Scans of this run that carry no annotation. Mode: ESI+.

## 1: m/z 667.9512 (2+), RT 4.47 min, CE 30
184.172 <100.00> 202.109 <88.42> 385.270 <79.37> 722.804 <96.53> 753.273 <93.22> 916.816 <99.17>

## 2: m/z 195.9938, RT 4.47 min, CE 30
45.034 <22.51> 110.898 <12.30> 124.077 <12.52> 126.973 <22.22> 131.951 <14.48> 153.078 <100.00> 154.967 <13.37>

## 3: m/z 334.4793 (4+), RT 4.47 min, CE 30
193.139 <59.18> 194.283 <37.30> 202.108 <100.00> 1107.303 <44.68>

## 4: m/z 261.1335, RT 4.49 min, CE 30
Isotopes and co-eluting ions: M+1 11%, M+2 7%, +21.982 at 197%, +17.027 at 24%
99.131 <28.49> 155.071 <100.00>

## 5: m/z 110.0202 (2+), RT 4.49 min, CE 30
77.999 <44.41> 87.004 <100.00> 88.004 <7.42> 89.507 <51.51> 98.512 <53.96> 99.512 <7.93> 110.020 <44.24> 113.964 <25.39> 131.974 <14.79> 154.991 <8.57>

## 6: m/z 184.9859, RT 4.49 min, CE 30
86.057 <32.37> 96.093 <30.98> 117.980 <100.00> 149.071 <47.61> 161.944 <47.58>

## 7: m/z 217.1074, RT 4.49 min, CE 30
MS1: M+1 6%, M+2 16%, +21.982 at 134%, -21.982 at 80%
111.044 <58.45> 155.071 <35.38> 173.082 <25.07> 217.105 <100.00>

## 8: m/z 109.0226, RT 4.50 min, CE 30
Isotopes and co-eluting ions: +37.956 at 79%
42.034 <21.13> 77.001 <4.20> 77.999 <36.57> 86.007 <10.45> 87.004 <100.00> 96.010 <4.18>

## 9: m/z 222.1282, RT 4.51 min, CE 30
119.050 <2.70> 163.040 <4.10> 177.128 <100.00> 178.132 <9.23> 222.130 <20.58>

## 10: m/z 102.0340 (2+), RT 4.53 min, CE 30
56.965 <20.57> 58.505 <8.52> 59.061 <8.77> 67.510 <15.93> 70.013 <35.72> 79.018 <100.00> 81.521 <13.42> 88.023 <26.05> 90.526 <30.83> 102.034 <5.78>

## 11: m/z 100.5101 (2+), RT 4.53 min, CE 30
53.591 <7.76> 59.060 <100.00> 60.045 <10.38> 68.873 <7.24> 79.018 <35.25> 87.798 <7.58> 132.119 <7.29> 165.619 <7.38>

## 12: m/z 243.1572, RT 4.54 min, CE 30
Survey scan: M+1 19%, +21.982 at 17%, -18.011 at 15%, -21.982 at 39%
69.070 <14.11> 159.028 <12.56> 180.174 <19.29> 197.825 <12.47> 208.823 <12.09> 226.180 <35.16> 243.157 <100.00>

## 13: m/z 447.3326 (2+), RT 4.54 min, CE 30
123.558 <13.12> 127.856 <12.90> 140.144 <100.00>

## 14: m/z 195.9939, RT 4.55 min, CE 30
92.967 <17.72> 126.973 <15.17> 131.951 <17.31> 132.967 <10.80> 135.045 <14.98> 136.047 <12.72> 153.077 <100.00> 180.862 <11.70>

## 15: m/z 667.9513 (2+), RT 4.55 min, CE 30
153.376 <65.58> 220.155 <68.16> 223.377 <67.33> 293.404 <63.96> 312.272 <59.57> 375.769 <100.00> 612.943 <63.13> 671.625 <76.03> 862.783 <67.77> 1151.710 <75.63>

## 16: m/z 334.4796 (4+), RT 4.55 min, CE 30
148.255 <48.93> 158.873 <54.00> 193.140 <75.93> 202.108 <100.00> 233.968 <43.48> 244.489 <42.65> 284.684 <50.98> 373.518 <44.21> 829.334 <50.68> 1023.980 <47.46>

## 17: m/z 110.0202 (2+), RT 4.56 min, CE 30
77.999 <43.95> 87.004 <100.00> 88.004 <7.06> 89.507 <53.96> 98.512 <58.25> 99.512 <7.43> 110.020 <44.53> 113.964 <26.73> 131.974 <15.23> 154.990 <8.80>

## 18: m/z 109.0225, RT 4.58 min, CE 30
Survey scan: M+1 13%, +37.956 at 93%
42.034 <20.03> 77.001 <3.08> 77.999 <35.21> 86.007 <10.24> 87.004 <100.00> 96.010 <4.39>

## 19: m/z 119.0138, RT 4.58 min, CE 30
58.065 <5.86> 59.073 <16.33> 72.081 <100.00> 73.084 <6.30>

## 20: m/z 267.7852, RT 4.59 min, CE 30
81.070 <83.45> 84.949 <41.24> 115.047 <46.24> 123.117 <100.00> 136.063 <79.98> 143.094 <74.17> 173.009 <42.21> 202.108 <88.92>

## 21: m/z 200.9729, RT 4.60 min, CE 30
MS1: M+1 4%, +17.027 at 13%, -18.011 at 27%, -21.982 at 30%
71.049 <100.00> 110.372 <90.19> 112.124 <93.31> 167.664 <94.29> 186.892 <89.99>

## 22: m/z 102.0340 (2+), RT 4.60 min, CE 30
56.965 <28.00> 59.061 <16.56> 67.510 <13.33> 70.013 <28.56> 79.018 <100.00> 81.521 <25.73> 88.023 <23.79> 90.526 <72.07> 99.531 <13.45> 102.034 <53.42>

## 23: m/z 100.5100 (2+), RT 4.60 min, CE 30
45.928 <6.52> 59.061 <100.00> 60.045 <9.38> 79.018 <21.08> 88.023 <8.32> 108.668 <6.40> 115.340 <6.40> 150.478 <7.72>

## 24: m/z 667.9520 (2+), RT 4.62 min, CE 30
176.029 <80.81> 184.169 <89.11> 375.116 <94.68> 537.297 <89.21> 561.677 <97.80> 567.554 <100.00> 638.414 <89.55>

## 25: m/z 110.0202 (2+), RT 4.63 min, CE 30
77.999 <43.80> 87.004 <100.00> 88.004 <5.95> 89.507 <47.78> 98.512 <56.15> 99.512 <6.50> 110.020 <39.33> 113.964 <24.95> 131.974 <14.49> 154.991 <7.37>

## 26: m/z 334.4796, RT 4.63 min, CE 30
62.897 <31.15> 81.070 <43.90> 102.092 <100.00> 123.117 <53.91> 184.134 <39.75> 202.108 <93.90>

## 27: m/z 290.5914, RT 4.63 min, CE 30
182.601 <52.49> 202.108 <100.00>

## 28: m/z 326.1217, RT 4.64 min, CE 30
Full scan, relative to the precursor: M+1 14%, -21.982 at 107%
61.819 <24.06> 87.338 <24.69> 88.548 <26.93> 99.871 <25.17> 110.873 <25.71> 121.310 <27.15> 138.328 <24.05> 326.123 <100.00>

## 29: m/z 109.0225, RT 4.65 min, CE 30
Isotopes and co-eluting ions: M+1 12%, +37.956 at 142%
42.034 <22.03> 68.993 <2.49> 77.001 <3.46> 77.999 <37.84> 86.006 <9.42> 87.004 <100.00> 96.009 <3.12> 98.014 <2.69> 109.023 <3.84>

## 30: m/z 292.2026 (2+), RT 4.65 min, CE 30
76.248 <9.29> 81.056 <7.78> 90.179 <7.53> 161.668 <8.06> 202.109 <10.89> 209.129 <22.38> 219.728 <8.06> 292.202 <100.00> 503.197 <7.79>

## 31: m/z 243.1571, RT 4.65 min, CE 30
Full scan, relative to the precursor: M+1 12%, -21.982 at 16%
56.628 <6.45> 75.978 <6.53> 76.282 <6.15> 137.250 <6.06> 187.110 <6.57> 243.157 <100.00>

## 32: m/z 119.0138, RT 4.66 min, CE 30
59.073 <16.58> 72.081 <100.00> 73.084 <5.42>

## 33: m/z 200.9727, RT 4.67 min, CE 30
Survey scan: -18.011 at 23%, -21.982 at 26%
98.796 <83.13> 114.972 <100.00> 115.981 <81.89> 118.305 <80.09>

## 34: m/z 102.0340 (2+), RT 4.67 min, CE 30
56.965 <21.37> 58.505 <9.27> 59.061 <11.19> 67.510 <13.50> 70.013 <41.02> 79.018 <100.00> 81.521 <11.59> 88.023 <23.58> 90.526 <33.62> 102.034 <6.53>

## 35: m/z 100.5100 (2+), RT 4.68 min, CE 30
48.623 <5.50> 59.060 <100.00> 60.045 <7.82> 70.013 <11.50> 71.081 <5.45> 79.018 <25.02> 90.526 <9.64> 104.795 <6.42> 179.878 <5.57> 182.374 <6.22>

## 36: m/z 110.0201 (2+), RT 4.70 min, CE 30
77.999 <43.92> 87.004 <100.00> 88.004 <6.45> 89.507 <51.17> 98.512 <56.45> 99.512 <7.59> 110.020 <41.19> 113.964 <27.05> 131.974 <14.73> 154.991 <7.45>

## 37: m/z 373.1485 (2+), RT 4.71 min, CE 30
126.421 <38.82> 134.717 <41.16> 174.969 <100.00> 261.751 <38.48> 356.588 <45.95> 398.682 <43.46>

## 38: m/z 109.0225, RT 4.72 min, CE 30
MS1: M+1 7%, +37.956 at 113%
42.034 <19.49> 68.993 <2.12> 77.001 <4.33> 77.999 <41.02> 86.007 <9.53> 87.004 <100.00> 96.010 <4.12>

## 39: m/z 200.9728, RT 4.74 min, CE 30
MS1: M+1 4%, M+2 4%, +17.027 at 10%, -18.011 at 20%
114.971 <100.00> 128.086 <67.58> 137.128 <74.22>

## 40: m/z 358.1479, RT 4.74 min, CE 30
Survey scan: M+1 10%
53.596 <17.61> 75.377 <18.62> 209.761 <20.47> 254.100 <25.24> 358.148 <100.00>

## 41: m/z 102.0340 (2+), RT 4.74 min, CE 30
56.965 <29.35> 59.061 <17.59> 67.510 <12.27> 70.013 <28.91> 79.018 <100.00> 81.521 <28.49> 88.023 <24.93> 90.526 <77.00> 99.531 <14.05> 102.034 <73.05>

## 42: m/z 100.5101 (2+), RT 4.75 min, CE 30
48.586 <6.92> 49.262 <5.13> 56.965 <6.62> 58.505 <7.20> 59.061 <100.00> 60.044 <10.60> 70.013 <6.76> 79.018 <15.16> 88.023 <6.57> 110.049 <5.36>

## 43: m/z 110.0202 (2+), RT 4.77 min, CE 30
77.999 <44.07> 87.004 <100.00> 88.004 <6.73> 89.507 <53.22> 98.512 <57.13> 99.512 <7.29> 110.020 <43.48> 113.964 <28.32> 131.974 <14.27> 154.991 <8.14>

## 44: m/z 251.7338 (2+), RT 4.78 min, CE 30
57.070 <36.55> 58.065 <9.56> 123.117 <7.87> 159.126 <18.03> 193.087 <11.54> 195.671 <100.00> 196.172 <17.24> 284.908 <9.33> 373.308 <23.73> 390.334 <33.06>

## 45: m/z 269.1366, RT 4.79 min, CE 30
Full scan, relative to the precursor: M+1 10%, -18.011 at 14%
62.235 <22.56> 63.410 <18.26> 85.850 <18.44> 166.967 <18.41> 211.427 <24.76> 269.136 <100.00>

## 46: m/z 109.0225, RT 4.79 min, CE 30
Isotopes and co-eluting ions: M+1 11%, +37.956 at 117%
42.034 <22.57> 68.993 <3.23> 77.001 <4.10> 77.999 <36.28> 86.007 <9.86> 87.004 <100.00> 96.009 <3.45> 98.014 <2.89> 109.023 <3.86>

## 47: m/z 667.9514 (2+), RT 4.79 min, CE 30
140.571 <72.90> 621.146 <100.00> 708.456 <85.74> 827.266 <93.65> 903.293 <98.29>

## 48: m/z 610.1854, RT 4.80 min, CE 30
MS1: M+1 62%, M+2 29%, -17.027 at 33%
73.047 <72.41> 91.058 <33.94> 149.046 <44.29> 167.056 <29.32> 239.095 <41.87> 281.053 <34.67> 285.011 <100.00> 299.062 <32.71> 355.071 <94.38> 418.993 <33.25>

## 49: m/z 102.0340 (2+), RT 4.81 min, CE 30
56.965 <30.03> 59.061 <22.63> 70.013 <27.95> 79.018 <100.00> 81.521 <30.35> 88.023 <22.96> 90.526 <83.50> 99.531 <15.95> 102.034 <78.03> 122.547 <12.34>

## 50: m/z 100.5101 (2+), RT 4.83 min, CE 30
59.060 <100.00> 60.045 <11.19> 70.013 <7.50> 79.018 <19.52> 90.526 <7.23>

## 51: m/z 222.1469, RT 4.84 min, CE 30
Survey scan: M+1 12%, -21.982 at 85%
58.065 <82.09> 119.049 <86.79> 163.040 <90.04> 163.077 <78.84> 178.123 <100.00> 209.106 <59.02> 222.148 <90.73>

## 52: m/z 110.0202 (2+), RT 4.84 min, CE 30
77.999 <44.90> 87.004 <100.00> 88.004 <6.98> 89.507 <51.71> 98.512 <56.10> 99.512 <7.36> 110.020 <43.14> 113.964 <27.59> 131.974 <14.25> 154.991 <7.70>

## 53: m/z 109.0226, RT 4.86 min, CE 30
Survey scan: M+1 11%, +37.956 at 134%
42.034 <20.21> 77.001 <4.49> 77.999 <40.01> 86.007 <10.38> 87.004 <100.00> 96.009 <3.16>

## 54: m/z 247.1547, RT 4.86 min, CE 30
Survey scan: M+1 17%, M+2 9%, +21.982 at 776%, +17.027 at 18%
58.051 <14.12> 59.050 <17.04> 64.062 <13.44> 124.087 <100.00>

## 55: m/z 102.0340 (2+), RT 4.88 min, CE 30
56.965 <32.18> 59.060 <24.93> 70.013 <27.76> 79.018 <100.00> 81.521 <30.32> 88.023 <22.92> 90.526 <84.72> 99.531 <14.92> 102.034 <82.86> 111.039 <13.21>

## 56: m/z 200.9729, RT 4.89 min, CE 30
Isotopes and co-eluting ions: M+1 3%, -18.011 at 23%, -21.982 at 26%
102.091 <73.10> 114.971 <100.00> 152.972 <71.04>

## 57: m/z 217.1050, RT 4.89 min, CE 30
52.627 <12.33> 58.962 <14.81> 62.922 <12.08> 93.138 <13.20> 151.409 <12.77> 167.473 <11.46> 172.480 <12.39> 212.663 <16.22> 217.105 <100.00>

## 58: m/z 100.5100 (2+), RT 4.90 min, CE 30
47.434 <5.44> 53.013 <5.34> 55.055 <5.36> 59.060 <100.00> 60.045 <17.25> 79.018 <14.51> 82.066 <5.32> 88.023 <6.86> 90.526 <9.89> 185.595 <5.47>

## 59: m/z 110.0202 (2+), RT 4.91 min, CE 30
77.999 <43.53> 87.004 <100.00> 88.004 <7.72> 89.507 <51.12> 98.512 <59.08> 99.512 <8.47> 110.020 <44.73> 113.964 <26.68> 131.974 <13.98> 154.990 <7.78>

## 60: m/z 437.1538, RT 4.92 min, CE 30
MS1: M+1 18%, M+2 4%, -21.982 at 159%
94.234 <21.97> 98.385 <18.40> 162.143 <17.03> 377.134 <27.37> 437.151 <100.00>

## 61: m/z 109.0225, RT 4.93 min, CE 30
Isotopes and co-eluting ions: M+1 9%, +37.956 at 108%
42.034 <20.19> 68.993 <2.22> 77.001 <3.74> 77.999 <35.28> 86.007 <9.21> 87.004 <100.00> 96.010 <4.55>

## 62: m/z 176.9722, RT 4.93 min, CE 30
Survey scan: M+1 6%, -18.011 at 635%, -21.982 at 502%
61.531 <100.00> 78.469 <90.81>

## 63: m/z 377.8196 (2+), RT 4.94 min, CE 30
84.081 <23.38> 102.092 <22.41> 123.117 <19.32> 166.160 <6.92> 234.178 <100.00> 234.680 <24.54> 284.186 <19.01> 288.290 <9.60> 302.197 <37.08> 424.307 <8.79>

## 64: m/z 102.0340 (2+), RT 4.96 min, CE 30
56.965 <31.10> 59.061 <27.03> 70.013 <27.12> 79.018 <100.00> 81.521 <35.50> 88.023 <22.49> 90.526 <84.28> 99.531 <15.94> 102.034 <86.62> 111.039 <15.01>

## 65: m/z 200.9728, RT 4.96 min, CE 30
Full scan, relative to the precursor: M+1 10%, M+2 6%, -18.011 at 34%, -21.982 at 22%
47.867 <96.23> 79.303 <100.00>

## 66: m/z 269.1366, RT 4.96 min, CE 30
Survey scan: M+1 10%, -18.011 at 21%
70.160 <37.52> 113.235 <28.91> 134.703 <35.38> 184.101 <40.97> 269.137 <100.00>

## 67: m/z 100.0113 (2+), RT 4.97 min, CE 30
51.336 <8.28> 51.602 <8.38> 52.815 <8.11> 59.060 <100.00> 60.045 <9.40> 102.707 <8.24> 149.697 <8.87> 155.493 <7.67> 182.444 <9.28>

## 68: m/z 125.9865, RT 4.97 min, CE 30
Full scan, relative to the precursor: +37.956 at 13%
42.034 <90.09> 43.018 <76.21> 43.037 <32.39> 80.050 <39.65> 84.045 <27.75> 84.960 <93.53> 84.985 <26.66> 108.045 <100.00>

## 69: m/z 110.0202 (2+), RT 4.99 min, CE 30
77.999 <43.07> 87.004 <100.00> 88.004 <8.51> 89.507 <53.71> 98.512 <62.11> 99.512 <10.03> 110.020 <48.90> 113.964 <27.34> 131.974 <14.44> 154.990 <8.47>

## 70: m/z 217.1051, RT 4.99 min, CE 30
52.961 <12.94> 73.967 <13.10> 81.879 <13.83> 99.972 <13.10> 116.882 <13.59> 124.128 <12.84> 129.992 <13.05> 139.817 <14.58> 141.033 <13.90> 217.106 <100.00>

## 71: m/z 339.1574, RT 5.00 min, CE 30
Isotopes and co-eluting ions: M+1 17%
57.070 <33.81> 69.070 <36.79> 81.070 <41.06> 83.085 <38.60> 97.102 <35.99> 123.117 <28.96> 244.172 <25.37> 339.157 <100.00>

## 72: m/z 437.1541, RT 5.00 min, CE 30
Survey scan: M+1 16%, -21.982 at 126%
54.621 <75.78> 55.788 <70.17> 59.514 <75.44> 60.053 <82.67> 62.682 <89.36> 189.337 <86.18> 437.154 <100.00>

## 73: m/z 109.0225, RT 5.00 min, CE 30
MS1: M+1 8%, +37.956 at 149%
42.034 <24.80> 68.993 <3.40> 77.001 <4.31> 77.999 <41.04> 86.007 <10.15> 87.004 <100.00> 96.009 <3.36> 98.014 <3.22> 109.023 <5.03>

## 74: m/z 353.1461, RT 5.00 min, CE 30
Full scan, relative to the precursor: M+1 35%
76.106 <6.87> 78.991 <5.83> 103.075 <10.02> 353.146 <100.00>

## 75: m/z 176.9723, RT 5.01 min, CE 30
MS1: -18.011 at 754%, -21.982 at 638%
51.400 <68.95> 52.098 <67.19> 58.061 <76.27> 100.085 <70.75> 101.826 <77.98> 114.972 <100.00> 126.599 <72.61>

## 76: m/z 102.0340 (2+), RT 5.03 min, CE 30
56.965 <21.06> 58.505 <9.47> 59.060 <20.64> 67.510 <12.08> 70.013 <39.26> 79.018 <100.00> 81.521 <14.07> 88.023 <23.12> 90.526 <40.09> 102.034 <9.40>

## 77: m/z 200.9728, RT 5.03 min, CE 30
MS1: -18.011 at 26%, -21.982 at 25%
46.025 <91.94> 69.034 <89.89> 74.827 <83.25> 91.463 <100.00> 155.371 <96.39>

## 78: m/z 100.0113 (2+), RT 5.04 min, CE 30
59.060 <100.00> 72.045 <6.56> 79.701 <6.20> 110.351 <6.52> 138.998 <6.62>

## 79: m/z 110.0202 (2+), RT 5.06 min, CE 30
77.999 <44.43> 87.004 <100.00> 88.004 <10.52> 89.507 <57.52> 98.512 <65.38> 99.512 <12.81> 110.020 <55.91> 113.964 <28.12> 131.974 <14.23> 154.990 <9.30>

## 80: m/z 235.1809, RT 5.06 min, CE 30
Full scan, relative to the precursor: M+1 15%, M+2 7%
86.097 <100.00> 235.177 <7.06>

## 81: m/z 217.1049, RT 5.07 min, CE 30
53.619 <10.57> 60.329 <9.92> 65.812 <9.45> 69.505 <9.50> 78.693 <11.75> 86.097 <11.75> 92.790 <9.53> 114.836 <11.78> 162.685 <9.50> 217.105 <100.00>

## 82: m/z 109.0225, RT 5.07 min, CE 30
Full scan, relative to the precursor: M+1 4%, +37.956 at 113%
42.034 <23.43> 68.993 <3.10> 77.001 <3.67> 77.999 <38.31> 86.006 <9.95> 87.004 <100.00> 96.009 <3.41> 98.014 <3.51> 109.023 <6.09>

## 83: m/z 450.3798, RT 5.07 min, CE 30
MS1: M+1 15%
61.991 <7.23> 96.980 <8.40> 110.010 <7.32> 123.069 <6.41> 224.231 <7.62> 366.769 <7.01> 450.380 <100.00>

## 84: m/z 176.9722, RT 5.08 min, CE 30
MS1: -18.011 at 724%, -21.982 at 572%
52.565 <95.07> 52.714 <91.70> 52.847 <100.00>

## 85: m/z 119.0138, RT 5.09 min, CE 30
55.054 <5.40> 59.073 <16.18> 72.081 <100.00>

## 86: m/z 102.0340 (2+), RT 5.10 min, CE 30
56.965 <31.35> 59.060 <38.16> 70.013 <32.71> 79.018 <100.00> 81.521 <36.65> 88.023 <22.29> 90.526 <93.46> 102.034 <95.26> 111.039 <15.16> 122.547 <16.24>

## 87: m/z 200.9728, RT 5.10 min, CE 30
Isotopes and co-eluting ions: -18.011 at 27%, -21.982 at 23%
46.158 <90.73> 57.670 <77.58> 71.873 <85.47> 76.758 <90.67> 86.214 <84.60> 133.603 <85.22> 138.069 <82.84> 141.396 <78.02> 174.341 <100.00> 177.786 <81.59>

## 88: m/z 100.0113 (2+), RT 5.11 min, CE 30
59.060 <100.00> 60.045 <13.56> 68.253 <7.30> 118.135 <7.12>

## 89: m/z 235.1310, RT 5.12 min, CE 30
51.940 <4.20> 71.947 <5.22> 86.097 <100.00> 87.100 <5.99> 235.131 <27.32>

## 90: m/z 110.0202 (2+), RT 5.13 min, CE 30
77.999 <46.51> 87.004 <100.00> 88.004 <11.66> 89.507 <61.08> 98.512 <64.01> 99.512 <13.77> 110.020 <55.57> 113.964 <28.47> 131.974 <14.03> 154.990 <10.11>

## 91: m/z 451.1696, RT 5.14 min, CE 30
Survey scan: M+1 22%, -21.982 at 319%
78.077 <27.59> 86.002 <23.94> 164.963 <25.88> 240.235 <29.64> 327.931 <26.93> 355.326 <31.64> 377.134 <44.26> 429.737 <28.69> 451.168 <100.00>

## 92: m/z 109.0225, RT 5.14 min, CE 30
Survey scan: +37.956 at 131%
42.034 <20.31> 68.993 <2.65> 77.001 <4.63> 77.999 <38.48> 86.007 <9.77> 87.004 <100.00> 96.010 <3.38> 109.023 <2.28>

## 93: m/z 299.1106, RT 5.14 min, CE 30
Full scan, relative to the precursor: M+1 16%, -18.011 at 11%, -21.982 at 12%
56.507 <24.51> 66.556 <26.54> 299.110 <100.00>

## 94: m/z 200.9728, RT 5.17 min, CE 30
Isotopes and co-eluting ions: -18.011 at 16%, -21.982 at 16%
45.897 <90.23> 46.754 <77.59> 53.426 <79.05> 53.789 <91.11> 54.345 <89.31> 114.972 <100.00>

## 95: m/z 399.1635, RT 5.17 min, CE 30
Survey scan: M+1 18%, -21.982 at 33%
55.984 <31.74> 105.092 <27.95> 154.005 <27.34> 184.074 <82.57> 209.079 <66.70> 213.074 <69.53> 239.904 <33.11> 295.115 <100.00> 299.110 <33.08> 399.162 <77.34>

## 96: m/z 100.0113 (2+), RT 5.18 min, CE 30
50.886 <7.10> 52.898 <5.98> 54.854 <7.07> 59.061 <100.00> 60.044 <10.37> 124.401 <5.40>

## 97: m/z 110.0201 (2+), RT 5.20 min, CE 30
77.999 <43.02> 87.004 <100.00> 88.004 <12.94> 89.507 <55.57> 98.512 <64.40> 99.512 <16.97> 110.020 <54.83> 113.964 <27.37> 131.974 <14.29> 154.990 <9.00>

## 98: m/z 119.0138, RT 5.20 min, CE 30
59.073 <15.36> 60.957 <4.71> 72.081 <100.00> 73.084 <7.06>

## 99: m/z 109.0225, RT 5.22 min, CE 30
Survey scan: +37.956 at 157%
42.034 <22.60> 68.993 <3.53> 77.001 <2.71> 77.999 <35.52> 86.007 <10.58> 87.004 <100.00> 96.009 <3.66> 98.014 <2.93> 109.023 <4.70>

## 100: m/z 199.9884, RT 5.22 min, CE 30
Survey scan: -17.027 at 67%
46.917 <26.83> 57.070 <68.55> 73.075 <28.20> 74.097 <100.00> 80.893 <27.08> 114.972 <67.77> 132.104 <37.30>

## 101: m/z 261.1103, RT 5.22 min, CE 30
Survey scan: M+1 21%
57.069 <97.59> 87.285 <100.00> 138.401 <90.74> 186.237 <92.15>

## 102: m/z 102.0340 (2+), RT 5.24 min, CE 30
56.965 <19.93> 58.505 <8.54> 59.061 <35.69> 67.510 <10.35> 70.013 <43.51> 79.018 <100.00> 81.521 <12.13> 88.023 <22.96> 90.526 <43.85> 102.034 <14.97>

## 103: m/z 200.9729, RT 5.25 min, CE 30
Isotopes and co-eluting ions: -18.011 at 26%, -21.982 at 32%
57.070 <100.00> 71.086 <97.21> 94.890 <33.61>

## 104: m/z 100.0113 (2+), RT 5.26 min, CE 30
46.474 <5.04> 59.061 <100.00> 60.045 <13.55> 67.439 <5.32> 78.919 <5.83> 104.574 <5.33> 118.110 <5.92> 187.842 <5.37>

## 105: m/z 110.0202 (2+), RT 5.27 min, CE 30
77.999 <41.94> 87.004 <100.00> 88.004 <16.75> 89.507 <52.98> 98.512 <63.96> 99.512 <17.75> 110.020 <52.59> 113.964 <27.54> 131.974 <12.88> 154.991 <8.72>

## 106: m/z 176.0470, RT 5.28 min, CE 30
49.923 <6.71> 64.045 <6.68> 81.070 <10.86> 133.102 <10.17> 147.117 <8.42> 150.878 <6.96> 152.939 <10.72> 168.166 <7.31> 176.047 <100.00>

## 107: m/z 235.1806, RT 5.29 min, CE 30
86.097 <100.00>

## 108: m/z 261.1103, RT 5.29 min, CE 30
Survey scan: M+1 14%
241.264 <100.00> 250.010 <99.44>

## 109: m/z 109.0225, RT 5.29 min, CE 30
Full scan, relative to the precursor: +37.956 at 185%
42.034 <21.23> 68.993 <2.50> 77.001 <4.26> 77.999 <41.11> 86.007 <9.55> 87.004 <100.00> 96.009 <3.74> 109.023 <2.29>

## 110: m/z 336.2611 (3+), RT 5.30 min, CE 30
123.118 <97.61> 143.094 <34.11> 202.108 <100.00> 283.264 <81.93> 302.196 <50.15> 312.258 <48.46> 340.323 <75.78> 341.327 <34.69> 536.499 <27.00> 716.207 <30.10>

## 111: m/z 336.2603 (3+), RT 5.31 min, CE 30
123.117 <98.39> 143.095 <48.17> 145.050 <25.56> 184.134 <25.76> 202.108 <100.00> 283.264 <60.94> 302.197 <25.17> 312.253 <40.38> 312.758 <31.01> 340.324 <77.83>

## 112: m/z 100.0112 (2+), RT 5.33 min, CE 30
45.347 <6.16> 49.631 <5.81> 55.054 <7.60> 59.060 <100.00> 60.045 <14.32> 76.360 <5.53>

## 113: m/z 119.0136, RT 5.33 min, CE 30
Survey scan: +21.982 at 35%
58.065 <6.54> 59.073 <15.22> 72.081 <100.00> 91.054 <6.30>

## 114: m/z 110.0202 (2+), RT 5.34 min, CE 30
77.999 <43.26> 87.004 <100.00> 88.004 <18.68> 89.507 <43.73> 98.512 <49.51> 99.512 <18.60> 110.020 <27.66> 113.964 <27.51> 131.974 <11.66> 154.990 <5.30>

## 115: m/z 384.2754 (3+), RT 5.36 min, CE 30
123.117 <100.00> 123.941 <25.68> 138.976 <25.76> 143.095 <38.48> 184.075 <32.25> 193.142 <26.42> 202.108 <72.17> 246.136 <28.52> 265.163 <34.96> 340.321 <79.44>

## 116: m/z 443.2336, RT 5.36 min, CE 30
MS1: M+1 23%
443.070 <0.73> 443.233 <100.00> 443.361 <0.64> 443.396 <0.53>

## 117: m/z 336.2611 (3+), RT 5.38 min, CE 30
123.117 <100.00> 193.139 <52.69> 202.108 <54.93> 283.264 <40.72> 302.196 <34.84> 312.255 <14.53> 324.219 <14.55> 340.321 <84.86> 341.326 <17.91> 345.240 <14.25>

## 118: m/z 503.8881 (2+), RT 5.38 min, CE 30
123.117 <32.50> 202.108 <28.42> 283.264 <26.07> 284.186 <26.61> 340.322 <100.00> 341.325 <10.71> 585.371 <36.57> 586.380 <9.12> 823.609 <14.32> 841.696 <9.11>

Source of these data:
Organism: Thermus thermophilus
Instrument: Thermo Orbitrap Exploris 120
Group: thermophile
Treatment: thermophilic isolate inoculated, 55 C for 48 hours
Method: positive ion mode
Material: sterilized milk culture
Strain: isolate AR1
This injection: chromatography: Reversed phase; ACQUITY UPLC HSS T3 (150 x 2.1mm,1.8um)
Data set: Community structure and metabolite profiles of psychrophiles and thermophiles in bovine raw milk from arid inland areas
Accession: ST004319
